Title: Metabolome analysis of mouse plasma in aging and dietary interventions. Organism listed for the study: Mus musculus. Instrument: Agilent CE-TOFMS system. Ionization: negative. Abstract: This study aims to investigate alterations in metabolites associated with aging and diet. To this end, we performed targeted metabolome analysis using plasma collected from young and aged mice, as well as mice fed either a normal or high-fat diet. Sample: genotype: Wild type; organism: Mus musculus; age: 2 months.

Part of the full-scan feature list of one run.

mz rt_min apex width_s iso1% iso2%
106.021 7.21 1.6e3 6 - -
59.707 7.22 1.2e4 5 - -
60.482 7.22 4.0e3 7 - -
120.933 7.22 2.7e3 6 - -
60.148 7.23 7.2e3 5 - -
121.252 7.23 2.4e3 8 - -
60.256 7.24 5.9e3 6 - -
61.318 7.24 1.9e3 5 - -
294.982 7.24 1.7e3 148 - -
60.121 7.26 9.2e3 21 - -
119.962 7.26 7.1e3 7 - -
60.464 7.26 4.3e3 5 - -
58.633 7.26 3.7e3 7 - -
194.984 7.26 2.0e3 17 - -
61.710 7.26 1.6e3 6 - -
118.337 7.28 2.0e3 5 - -
119.561 7.30 1.6e4 6 - -
61.399 7.30 2.0e3 6 - -
118.084 7.30 2.0e3 4 - -
121.432 7.30 1.9e3 10 - -
92.459 7.30 1.9e3 5 - -
118.889 7.30 1.7e3 5 - -
59.540 7.31 1.9e4 5 - -
60.184 7.31 6.8e3 23 - -
121.201 7.31 2.5e3 9 - -
61.281 7.31 2.1e3 6 - -
118.010 7.32 1.8e3 7 - -
120.243 7.33 5.6e3 7 - -
118.933 7.33 1.9e3 13 - -
120.511 7.34 4.1e3 9 - -
60.700 7.34 3.3e3 5 - -
122.046 7.34 2.6e3 4 - -
118.591 7.34 1.9e3 5 - -
120.421 7.36 4.5e3 6 - -
106.021 7.37 1.9e3 11 - -
118.927 7.37 1.8e3 5 - -
94.015 7.38 4.2e3 7 - -
61.705 7.38 1.6e3 4 - -
118.565 7.39 2.0e3 7 - -
92.133 7.40 9.3e3 17 - -
58.838 7.40 4.4e3 5 - -
92.218 7.40 4.1e3 12 - -
118.160 7.40 2.2e3 4 - -
121.304 7.40 2.0e3 5 - -
194.988 7.40 1.8e3 4 - -
92.526 7.40 1.8e3 5 - -
96.969 7.41 1.3e4 8 - -
60.518 7.41 3.8e3 5 - -
62.028 7.41 2.1e3 11 - -
655.991 7.41 1.6e3 28 - -
681.045 7.42 1.9e3 7 - -
118.527 7.43 1.8e3 6 - -
96.975 7.47 1.2e4 25 - -
120.173 7.47 7.5e3 4 - -
92.269 7.47 3.3e3 7 - -
121.278 7.48 2.2e3 5 - -
118.223 7.48 2.0e3 3 - -
118.673 7.49 1.8e3 5 - -
92.191 7.50 4.3e3 19 - -
61.112 7.50 2.9e3 10 - -
121.458 7.50 1.9e3 5 - -
118.590 7.50 1.8e3 4 - -
61.714 7.50 1.7e3 7 - -
77.023 7.52 1.6e3 24 - -
60.112 7.53 9.1e3 9 - -
60.184 7.53 6.9e3 13 - -
94.015 7.53 4.5e3 9 - -
58.789 7.53 4.2e3 11 - -
58.910 7.53 4.0e3 5 - -
92.229 7.53 3.8e3 5 - -
120.619 7.53 3.6e3 7 - -
60.718 7.53 3.3e3 5 - -
61.217 7.54 2.3e3 10 - -
61.610 7.54 1.6e3 4 - -
119.962 7.56 6.9e3 7 - -
118.717 7.57 1.7e3 7 - -
106.025 7.57 1.7e3 11 - -
194.989 7.59 1.6e3 9 - -
59.541 7.62 2.0e4 8 - -
60.568 7.62 3.9e3 5 - -
62.032 7.62 2.3e3 13 - -
59.878 7.63 8.8e3 4 - -
58.569 7.63 3.4e3 7 - -
60.781 7.63 3.0e3 11 - -
92.380 7.63 2.5e3 5 - -
152.060 7.66 2.1e3 5 - -
121.420 7.66 1.8e3 6 - -
120.173 7.67 7.8e3 10 - -
60.627 7.67 3.4e3 5 - -
120.779 7.67 3.0e3 5 - -
121.708 7.67 1.5e3 3 - -
121.381 7.68 2.0e3 9 - -
121.740 7.68 1.5e3 7 - -
59.859 7.69 8.9e3 8 - -
60.234 7.69 6.1e3 9 - -
120.223 7.69 5.9e3 8 - -
194.984 7.69 1.5e3 14 - -
120.498 7.70 3.9e3 4 - -
92.548 7.70 1.7e3 7 - -
118.350 7.71 1.9e3 5 - -
61.509 7.71 1.8e3 8 - -
121.548 7.71 1.7e3 7 - -
92.133 7.72 9.5e3 13 - -
94.015 7.72 4.3e3 27 - -
59.653 7.73 1.4e4 5 - -
61.395 7.73 2.0e3 9 - -
120.766 7.75 2.9e3 7 - -
120.971 7.75 2.5e3 7 - -
60.184 7.76 6.6e3 5 - -
118.059 7.76 1.9e3 6 - -
59.983 7.77 1.5e4 13 - -
118.768 7.77 1.7e3 9 - -
59.743 7.78 1.2e4 5 - -
120.639 7.78 3.1e3 5 - -
120.933 7.78 2.5e3 4 - -
60.121 7.80 8.6e3 5 - -
60.831 7.80 2.8e3 6 - -
118.628 7.80 1.8e3 7 - -
60.207 7.81 6.4e3 5 - -
58.552 7.81 3.4e3 8 - -
62.024 7.81 2.3e3 7 - -
61.655 7.83 1.6e3 6 - -
118.882 7.85 1.6e3 3 - -
59.983 7.86 1.5e4 17 - -
118.401 7.86 1.9e3 9 - -
61.336 7.87 2.0e3 5 - -
152.064 7.87 2.0e3 41 - -
119.479 7.88 1.9e4 10 - -
92.548 7.88 1.6e3 5 - -
119.975 7.89 6.5e3 4 - -
60.818 7.89 2.8e3 5 - -
61.454 7.90 1.7e3 6 - -
92.229 7.91 4.0e3 5 - -
92.269 7.91 3.2e3 6 - -
96.970 7.93 1.1e4 9 - -
120.581 7.93 3.5e3 5 - -
118.293 7.93 2.2e3 4 - -
58.892 7.95 4.0e3 7 - -
58.731 7.96 4.2e3 7 - -
61.390 7.96 1.9e3 4 - -
118.928 7.96 1.8e3 8 - -
118.629 7.97 1.7e3 5 - -
60.166 7.99 6.9e3 11 - -
92.403 7.99 2.4e3 5 - -
60.881 8.00 2.6e3 5 - -
91.038 8.00 1.6e3 8 - -
60.184 8.01 6.8e3 14 - -
60.754 8.01 2.8e3 6 - -
62.028 8.01 2.0e3 3 - -
61.701 8.01 1.6e3 5 - -
128.999 8.02 2.0e3 34 - -
121.662 8.02 1.7e3 6 - -
120.766 8.03 2.9e3 4 - -
118.059 8.03 1.8e3 6 - -
60.256 8.05 6.0e3 7 - -
61.308 8.05 2.2e3 15 - -
61.563 8.05 1.7e3 6 - -
92.133 8.06 1.0e4 4 - -
92.162 8.06 5.2e3 4 - -
119.561 8.07 1.5e4 8 - -
121.214 8.07 2.2e3 7 - -
118.097 8.08 1.9e3 11 - -
118.464 8.08 1.9e3 7 - -
61.409 8.08 1.9e3 5 - -
119.479 8.09 1.9e4 15 - -
119.516 8.09 1.7e4 11 - -
60.813 8.09 2.8e3 5 - -
120.946 8.09 2.3e3 5 - -
118.977 8.09 1.9e3 7 - -
118.895 8.09 1.7e3 7 - -
58.967 8.10 4.6e3 7 - -
60.283 8.11 5.7e3 9 - -
120.715 8.11 2.9e3 7 - -
118.388 8.11 1.9e3 7 - -
92.314 8.12 3.0e3 8 - -
60.917 8.12 2.6e3 4 - -
134.044 8.12 2.1e3 15 - -
58.481 8.12 2.0e3 4 - -
96.982 8.14 1.2e4 9 - -
96.970 8.14 1.1e4 10 - -
92.481 8.19 1.9e3 7 - -
118.047 8.19 1.7e3 4 - -
118.882 8.19 1.7e3 5 - -
119.719 8.20 1.0e4 5 - -
121.458 8.20 2.0e3 7 - -
61.678 8.20 1.6e3 6 - -
60.184 8.21 6.9e3 24 - -
120.370 8.21 4.5e3 7 - -
59.983 8.22 1.5e4 5 - -
60.121 8.22 8.9e3 5 - -
128.999 8.22 1.9e3 7 - -
59.518 8.24 1.9e4 5 - -
121.483 8.24 1.7e3 7 - -
121.631 8.24 1.6e3 5 - -
61.994 8.25 4.4e3 5 - -
120.984 8.25 2.3e3 9 - -
69.968 8.25 2.2e3 5 - -
61.354 8.25 2.0e3 5 - -
118.236 8.25 2.0e3 9 - -
60.166 8.26 7.1e3 13 - -
655.986 8.26 1.6e3 15 - -
58.669 8.27 3.9e3 4 - -
118.768 8.27 1.6e3 6 - -
61.459 8.28 1.9e3 5 - -
60.347 8.29 5.1e3 15 - -
58.910 8.29 4.0e3 4 - -
120.811 8.29 2.8e3 7 - -
121.304 8.29 2.0e3 7 - -
61.163 8.30 2.3e3 4 - -
59.979 8.31 1.5e4 5 - -
118.173 8.32 2.0e3 7 - -
118.679 8.34 1.6e3 4 - -
60.211 8.36 6.3e3 7 - -
122.041 8.36 2.5e3 9 - -
61.742 8.36 1.5e3 5 - -
119.930 8.37 6.8e3 6 - -
61.582 8.37 1.8e3 8 - -
120.307 8.38 4.8e3 4 - -
58.629 8.38 3.7e3 3 - -
60.989 8.39 5.7e3 11 - -
61.094 8.39 2.8e3 5 - -
59.540 8.40 2.0e4 7 - -
59.851 8.40 9.0e3 7 - -
58.655 8.40 4.0e3 5 - -
128.999 8.40 2.1e3 14 - -
118.439 8.40 1.8e3 7 - -
118.755 8.40 1.6e3 3 - -
61.527 8.41 1.9e3 7 - -
60.949 8.42 2.4e3 7 - -
60.166 8.44 6.9e3 12 - -
58.785 8.44 4.4e3 7 - -
60.700 8.44 3.2e3 3 - -
120.173 8.45 7.1e3 13 - -
58.892 8.45 4.0e3 5 - -
120.741 8.45 2.8e3 5 - -
60.927 8.45 2.4e3 5 - -
134.044 8.45 1.9e3 27 - -
119.969 8.47 6.4e3 9 - -
58.941 8.47 4.6e3 3 - -
61.472 8.47 1.7e3 5 - -
118.933 8.47 1.7e3 8 - -
59.787 8.48 1.1e4 6 - -
118.325 8.48 1.9e3 6 - -
61.568 8.48 1.7e3 6 - -
59.979 8.49 1.4e4 5 - -
92.147 8.49 9.4e3 5 - -
60.718 8.50 3.1e3 13 - -
122.036 8.50 2.5e3 5 - -
61.340 8.50 1.9e3 7 - -
60.202 8.51 6.2e3 5 - -
59.693 8.52 1.3e4 7 - -
60.992 8.52 6.1e3 15 - -
121.407 8.52 1.8e3 3 - -
119.503 8.54 1.7e4 7 - -
61.090 8.54 2.9e3 11 - -
120.881 8.54 2.6e3 9 - -
60.945 8.56 2.4e3 4 - -
118.844 8.56 1.6e3 13 - -
95.994 8.56 1.6e3 20 - -
60.320 8.57 5.3e3 3 - -
61.117 8.57 2.6e3 3 - -
60.247 8.58 6.1e3 7 - -
60.963 8.58 2.4e3 5 - -
73.029 8.58 1.7e3 15 - -
120.485 8.59 3.8e3 7 - -
129.004 8.59 2.0e3 9 - -
118.274 8.59 1.9e3 3 - -
72.996 8.59 1.8e3 35 - -
117.984 8.59 1.7e3 5 - -
60.591 8.60 3.8e3 7 - -
118.344 8.60 1.9e3 7 - -
119.809 8.61 9.0e3 7 - -
58.594 8.61 3.5e3 7 - -
58.785 8.62 4.1e3 8 - -
118.413 8.62 1.9e3 5 - -
121.445 8.62 1.8e3 5 - -
59.950 8.65 7.2e3 5 - -
77.022 8.65 1.8e3 12 - -
80.976 8.66 2.7e3 79 - -
118.971 8.66 2.0e3 6 - -
118.927 8.66 1.6e3 4 - -
119.516 8.67 1.8e4 5 - -
92.147 8.68 8.8e3 4 - -
60.672 8.68 3.2e3 6 - -
92.279 8.68 3.1e3 5 - -
92.448 8.68 2.0e3 3 - -
120.600 8.69 3.2e3 5 - -
59.983 8.71 1.6e4 15 - -
67.968 8.71 9.3e3 44 - -
61.673 8.71 1.6e3 6 - -
60.189 8.74 6.4e3 5 - -
60.148 8.75 7.2e3 5 - -
69.964 8.75 4.3e3 33 - -
74.940 8.76 1.0e4 3 - -
98.968 8.76 5.3e3 88 - -
683.010 8.77 2.7e3 3 - -
59.729 8.78 1.3e4 6 - -
58.874 8.78 4.2e3 3 - -
58.625 8.78 3.9e3 11 - -
120.747 8.78 3.0e3 3 - -
92.381 8.78 2.7e3 4 - -
60.945 8.78 2.6e3 9 - -
61.317 8.78 2.0e3 6 - -
60.207 8.79 6.4e3 4 - -
94.015 8.79 4.5e3 88 - -
121.137 8.79 2.9e3 3 - -
61.263 8.79 2.2e3 6 - -
121.394 8.79 2.0e3 7 - -
60.401 8.80 4.6e3 6 - -
58.669 8.80 4.2e3 4 - -
61.090 8.80 3.1e3 7 - -
119.479 8.81 1.9e4 11 - -
60.166 8.81 7.3e3 57 - -
58.531 8.81 2.7e3 5 - -
118.704 8.81 1.8e3 9 - -
60.093 8.83 1.1e4 18 - -
77.999 8.83 3.3e3 5 - -
61.536 8.83 1.8e3 7 - -
121.169 8.85 2.6e3 8 - -
121.368 8.85 1.9e3 9 - -
121.573 8.85 1.7e3 5 - -
58.578 8.86 3.4e3 4 - -
77.022 8.86 1.7e3 3 - -
92.133 8.87 9.7e3 12 - -
120.274 8.87 5.5e3 7 - -
110.973 8.87 5.2e3 7 - -
60.573 8.87 4.0e3 10 - -
208.945 8.88 2.2e3 6 - -
121.624 8.88 1.7e3 7 - -
58.776 8.89 4.4e3 5 - -
60.895 8.89 2.8e3 6 - -
61.135 8.89 2.6e3 5 - -
61.545 8.89 1.7e3 5 - -
206.927 8.89 1.6e3 5 - -
196.920 8.90 4.7e3 5 - -
120.920 8.90 2.7e3 9 - -
92.576 8.90 1.6e3 3 - -
98.960 8.91 5.3e3 5 - -
92.291 8.91 3.1e3 14 - -
79.956 8.91 2.2e3 5 - -
61.363 8.91 2.0e3 5 - -
60.148 8.93 8.2e3 7 - -
120.639 8.94 3.3e3 4 - -
92.313 8.94 3.0e3 6 - -
119.516 8.95 1.8e4 3 - -
58.762 8.95 4.3e3 5 - -
92.269 8.95 3.6e3 6 - -
120.715 8.95 3.2e3 12 - -
58.937 8.96 4.9e3 9 - -
92.191 8.96 4.1e3 11 - -
124.036 8.96 2.4e3 8 - -
118.927 8.97 1.8e3 7 - -
60.374 8.99 4.8e3 8 - -
62.024 8.99 2.6e3 4 - -
61.463 8.99 1.9e3 5 - -
61.217 9.00 2.3e3 7 - -
61.646 9.00 1.6e3 11 - -
94.991 9.01 2.6e3 7 - -
89.024 9.01 1.9e3 27 - -
60.636 9.03 3.6e3 6 - -
60.211 9.04 6.9e3 10 - -
58.798 9.04 4.4e3 5 - -
120.830 9.05 2.8e3 3 - -
144.991 9.06 1.6e3 5 - -
59.724 9.07 1.3e4 9 - -
59.653 9.09 1.6e4 5 - -
59.932 9.09 8.0e3 11 - -
61.399 9.09 2.1e3 11 - -
194.989 9.09 1.8e3 4 - -
61.153 9.10 2.5e3 7 - -
59.608 9.13 1.7e4 5 - -
60.093 9.13 1.0e4 16 - -
59.954 9.13 7.5e3 6 - -
118.679 9.14 2.0e3 6 - -
92.515 9.15 1.8e3 3 - -
58.696 9.16 4.3e3 3 - -
123.990 9.16 2.0e3 19 - -
92.191 9.17 4.2e3 11 - -
62.032 9.17 2.6e3 5 - -
60.121 9.18 9.2e3 7 - -
119.937 9.18 6.9e3 7 - -
61.482 9.18 1.8e3 7 - -
77.024 9.18 1.6e3 38 - -
122.047 9.19 2.8e3 5 - -
59.983 9.20 1.5e4 15 - -
60.745 9.20 3.1e3 7 - -
60.994 9.22 1.8e4 29 - -
106.021 9.22 2.1e3 97 - -
120.805 9.24 3.0e3 3 - -
194.989 9.24 2.1e3 14 - -
92.509 9.24 1.7e3 4 - -
61.701 9.24 1.5e3 6 - -
60.582 9.25 3.7e3 7 - -
62.057 9.25 1.6e3 7 - -
120.651 9.27 3.4e3 5 - -
118.736 9.27 1.7e3 6 - -
60.129 9.28 9.1e3 6 - -
120.173 9.29 7.8e3 19 - -
60.890 9.29 2.7e3 7 - -
118.933 9.29 1.8e3 4 - -
